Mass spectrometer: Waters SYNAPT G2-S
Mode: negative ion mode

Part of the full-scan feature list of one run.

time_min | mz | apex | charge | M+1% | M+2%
2.08 | 174.956 | 4.4e3 | 1 | 6 | -
2.08 | 190.074 | 2.6e3 | - | - | -
2.08 | 316.948 | 2.0e3 | 1 | 9 | -
2.10 | 283.068 | 1.8e3 | 1 | 20 | -
2.12 | 185.044 | 1.0e3 | - | - | -
2.13 | 180.973 | 1.5e3 | - | - | -
2.13 | 232.029 | 1.4e3 | - | - | -
2.17 | 112.986 | 4.5e3 | - | - | -
2.19 | 222.041 | 2.1e3 | 1 | 16 | -
2.19 | 160.040 | 1.3e3 | - | - | -
2.19 | 312.010 | 9.9e2 | - | - | -
2.27 | 224.055 | 1.9e3 | - | - | -
2.28 | 156.067 | 6.8e3 | 1 | 9 | -
2.32 | 134.047 | 4.2e3 | 1 | 7 | -
2.32 | 283.069 | 2.1e3 | 1 | 19 | -
2.33 | 266.090 | 2.1e3 | - | - | -
2.33 | 312.095 | 1.1e3 | - | - | -
2.37 | 339.867 | 1.4e3 | - | - | -
2.43 | 176.035 | 1.4e3 | - | - | -
2.45 | 313.069 | 9.6e2 | - | - | -
2.47 | 243.066 | 2.0e3 | - | - | -
2.47 | 208.064 | 9.8e2 | - | - | -
2.47 | 291.087 | 9.3e2 | - | - | -
2.48 | 152.035 | 1.2e3 | - | - | -
2.57 | 201.125 | 1.5e3 | - | - | -
2.60 | 351.132 | 5.4e3 | 1 | 22 | -
2.60 | 357.079 | 4.6e3 | 1 | 19 | 8
2.60 | 147.045 | 4.5e3 | 1 | 12 | -
2.60 | 262.094 | 3.3e3 | 1 | 17 | -
2.60 | 368.034 | 1.9e3 | 1 | 14 | -
2.60 | 436.021 | 1.8e3 | - | - | -
2.60 | 362.016 | 1.0e3 | - | - | -
2.61 | 294.029 | 3.4e3 | - | - | -
2.61 | 183.067 | 1.4e3 | - | - | -
2.61 | 123.045 | 1.2e3 | - | - | -
2.61 | 487.107 | 1.1e3 | - | - | -
2.61 | 103.055 | 9.3e2 | - | - | -
2.65 | 173.082 | 2.7e3 | 1 | 12 | -
2.65 | 241.070 | 1.4e3 | - | - | -
2.65 | 220.061 | 9.2e2 | - | - | -
2.67 | 241.083 | 4.3e3 | 1 | 16 | 6
2.68 | 625.197 | 2.1e3 | 1 | 33 | -
2.68 | 452.922 | 9.3e2 | - | - | -
2.70 | 315.085 | 4.2e3 | 1 | 14 | -
2.72 | 378.918 | 1.1e3 | - | - | -
2.72 | 310.931 | 9.4e2 | - | - | -
2.80 | 208.065 | 3.2e3 | 1 | 10 | -
2.80 | 319.041 | 9.8e2 | 1 | 22 | -
2.80 | 229.071 | 9.7e2 | - | - | -
2.81 | 188.035 | 4.8e3 | 1 | 11 | -
2.81 | 256.023 | 1.9e3 | - | - | -
2.81 | 251.056 | 1.3e3 | - | - | -
2.81 | 145.066 | 1.1e3 | - | - | -
2.81 | 399.059 | 9.3e2 | - | - | -
2.83 | 158.083 | 1.2e3 | - | - | -
2.85 | 291.127 | 1.9e3 | 1 | 19 | -
2.90 | 242.943 | 1.5e3 | - | - | -
2.90 | 249.063 | 1.3e3 | - | - | -
2.92 | 219.067 | 2.5e3 | 1 | 16 | -
2.92 | 109.029 | 9.9e2 | - | - | -
2.93 | 225.088 | 1.2e3 | - | - | -
2.96 | 285.055 | 2.4e3 | - | - | -
2.96 | 562.237 | 1.4e3 | 1 | 26 | -
2.96 | 197.045 | 9.8e2 | - | - | -
3.01 | 238.075 | 1.5e3 | - | - | -
3.01 | 273.061 | 1.1e3 | - | - | -
3.05 | 286.091 | 8.0e3 | 1 | 14 | -
3.05 | 88.041 | 4.8e3 | - | - | -
3.05 | 308.073 | 3.3e3 | 1 | 9 | -
3.05 | 146.082 | 2.4e3 | - | - | -
3.05 | 240.085 | 1.9e3 | - | - | -
3.05 | 354.078 | 1.2e3 | - | - | -
3.05 | 302.056 | 1.1e3 | - | - | -
3.05 | 376.060 | 9.8e2 | - | - | -
3.05 | 422.065 | 9.4e2 | - | - | -
3.07 | 492.194 | 3.1e3 | 1 | 27 | 13
3.08 | 215.140 | 5.8e3 | 1 | 13 | -
3.08 | 283.128 | 1.7e3 | - | - | -
3.08 | 648.319 | 1.4e3 | - | - | -
3.10 | 366.214 | 6.0e3 | 1 | 20 | -
3.10 | 213.124 | 9.8e2 | - | - | -
3.12 | 398.186 | 7.5e3 | 1 | 19 | 6
3.12 | 468.150 | 5.9e3 | 1 | 21 | 52
3.12 | 478.179 | 1.6e3 | 1 | 24 | -
3.12 | 315.149 | 1.3e3 | - | - | -
3.16 | 272.060 | 2.5e3 | 1 | 20 | -
3.16 | 489.231 | 1.4e3 | 1 | 34 | -
3.18 | 294.040 | 9.8e2 | - | - | -
3.20 | 296.015 | 1.4e3 | - | - | -
3.20 | 146.025 | 1.1e3 | - | - | -
3.23 | 214.108 | 1.9e3 | - | - | -
3.25 | 153.020 | 3.4e3 | - | - | -
3.25 | 227.056 | 3.3e3 | - | - | -
3.25 | 295.043 | 1.4e3 | - | - | -
3.25 | 385.012 | 1.1e3 | - | - | -
3.27 | 206.044 | 9.5e3 | 1 | 10 | -
3.27 | 274.031 | 6.3e3 | - | - | -
3.27 | 124.041 | 1.7e3 | - | - | -
3.27 | 342.018 | 1.7e3 | - | - | -
3.27 | 268.014 | 1.4e3 | - | - | -
3.27 | 435.075 | 1.2e3 | - | - | -
3.27 | 410.005 | 1.2e3 | - | - | -
3.28 | 217.119 | 1.3e3 | - | - | -
3.28 | 262.087 | 1.3e3 | - | - | -
3.28 | 140.072 | 9.4e2 | - | - | -
3.30 | 305.107 | 1.6e3 | - | - | -
3.33 | 242.067 | 1.0e3 | - | - | -
3.33 | 329.031 | 9.6e2 | - | - | -
3.35 | 327.052 | 1.4e3 | - | - | -
3.35 | 419.196 | 1.1e3 | - | - | -
3.36 | 305.070 | 3.0e3 | 1 | 20 | -
3.38 | 303.090 | 2.2e3 | - | - | -
3.38 | 314.172 | 1.9e3 | - | - | -
3.38 | 347.114 | 1.7e3 | - | - | -
3.38 | 263.069 | 1.2e3 | - | - | -
3.38 | 167.034 | 1.2e3 | - | - | -
3.38 | 135.045 | 9.8e2 | - | - | -
3.40 | 229.108 | 2.6e3 | - | - | -
3.40 | 257.060 | 1.2e3 | - | - | -
3.41 | 258.146 | 1.4e3 | - | - | -
3.41 | 297.096 | 1.2e3 | - | - | -
3.43 | 160.041 | 1.9e3 | - | - | -
3.43 | 309.146 | 1.2e3 | - | - | -
3.45 | 279.102 | 5.3e3 | 1 | 14 | 8
3.45 | 251.140 | 3.9e3 | 1 | 21 | -
3.45 | 181.051 | 1.6e3 | - | - | -
3.45 | 145.066 | 1.3e3 | - | - | -
3.45 | 144.046 | 1.2e3 | - | - | -
3.47 | 201.125 | 5.1e3 | 1 | 13 | -
3.47 | 269.112 | 2.0e3 | - | - | -
3.47 | 151.040 | 1.4e3 | - | - | -
3.47 | 242.049 | 1.4e3 | - | - | -
3.47 | 251.056 | 1.3e3 | - | - | -
3.47 | 317.104 | 1.0e3 | - | - | -
3.48 | 198.077 | 1.4e3 | - | - | -
3.48 | 253.119 | 1.3e3 | - | - | -
3.48 | 209.045 | 1.0e3 | - | - | -
3.51 | 285.097 | 1.3e3 | - | - | -
3.51 | 227.104 | 1.2e3 | - | - | -
3.53 | 303.090 | 2.4e3 | - | - | -
3.53 | 383.193 | 1.4e3 | - | - | -
3.53 | 277.119 | 9.3e2 | - | - | -
3.55 | 243.124 | 2.0e3 | - | - | -
3.55 | 187.109 | 1.9e3 | - | - | -
3.55 | 350.091 | 1.1e3 | - | - | -
3.56 | 231.135 | 2.6e3 | - | - | -
3.56 | 343.081 | 1.6e3 | 1 | 26 | -
3.56 | 299.122 | 1.5e3 | - | - | -
3.56 | 323.135 | 1.5e3 | - | - | -
3.58 | 321.044 | 1.8e3 | - | - | -
3.58 | 307.175 | 1.7e3 | - | - | -
3.58 | 222.078 | 1.1e3 | - | - | -
3.58 | 243.051 | 1.1e3 | - | - | -
3.58 | 269.067 | 1.0e3 | - | - | -
3.60 | 272.060 | 4.1e3 | 1 | 20 | -
3.60 | 305.160 | 2.0e3 | - | - | -
3.63 | 347.114 | 2.0e3 | - | - | -
3.65 | 203.083 | 8.7e3 | 1 | 15 | -
3.65 | 271.070 | 5.6e3 | - | - | -
3.65 | 225.065 | 2.7e3 | - | - | -
3.65 | 519.144 | 1.6e3 | 1 | 39 | -
3.65 | 293.051 | 1.2e3 | - | - | -
3.65 | 227.092 | 1.0e3 | - | - | -
3.67 | 158.083 | 1.2e3 | - | - | -
3.67 | 226.070 | 1.1e3 | - | - | -
3.69 | 449.107 | 1.4e3 | - | - | -
3.71 | 217.108 | 1.9e3 | - | - | -
3.73 | 317.113 | 3.0e3 | 1 | 21 | -
3.73 | 320.080 | 2.5e3 | - | - | -
3.75 | 237.078 | 1.3e3 | - | - | -
3.75 | 451.124 | 9.4e2 | - | - | -
3.76 | 137.025 | 3.8e3 | - | - | -
3.76 | 229.108 | 1.2e3 | - | - | -
3.78 | 309.145 | 3.0e3 | - | - | -
3.78 | 377.134 | 1.4e3 | - | - | -
3.80 | 402.133 | 2.8e3 | - | - | -
3.80 | 324.022 | 2.6e3 | - | - | -
3.80 | 225.075 | 2.2e3 | - | - | -
3.80 | 269.112 | 1.6e3 | - | - | -
3.80 | 271.118 | 1.3e3 | - | - | -
3.81 | 201.124 | 4.2e3 | 1 | 14 | -
3.81 | 157.087 | 3.2e3 | - | - | -
3.81 | 278.106 | 3.0e3 | - | - | -
3.81 | 329.101 | 1.9e3 | - | - | -
3.81 | 194.046 | 1.2e3 | - | - | -
3.83 | 203.032 | 8.2e3 | - | - | -
3.83 | 137.061 | 6.2e3 | - | - | -
3.83 | 271.020 | 3.3e3 | - | - | -
3.83 | 249.087 | 2.2e3 | - | - | -
3.83 | 357.097 | 1.6e3 | - | - | -
3.83 | 249.038 | 1.6e3 | - | - | -
3.83 | 339.071 | 1.3e3 | - | - | -
3.83 | 315.088 | 1.0e3 | - | - | -
3.85 | 291.101 | 5.0e3 | - | - | -
3.85 | 80.965 | 1.0e3 | - | - | -
3.88 | 395.170 | 2.1e3 | - | - | -
3.88 | 297.065 | 1.7e3 | - | - | -
3.88 | 349.103 | 1.5e3 | - | - | -
3.89 | 276.097 | 1.3e3 | - | - | -
3.91 | 310.093 | 1.7e3 | - | - | -
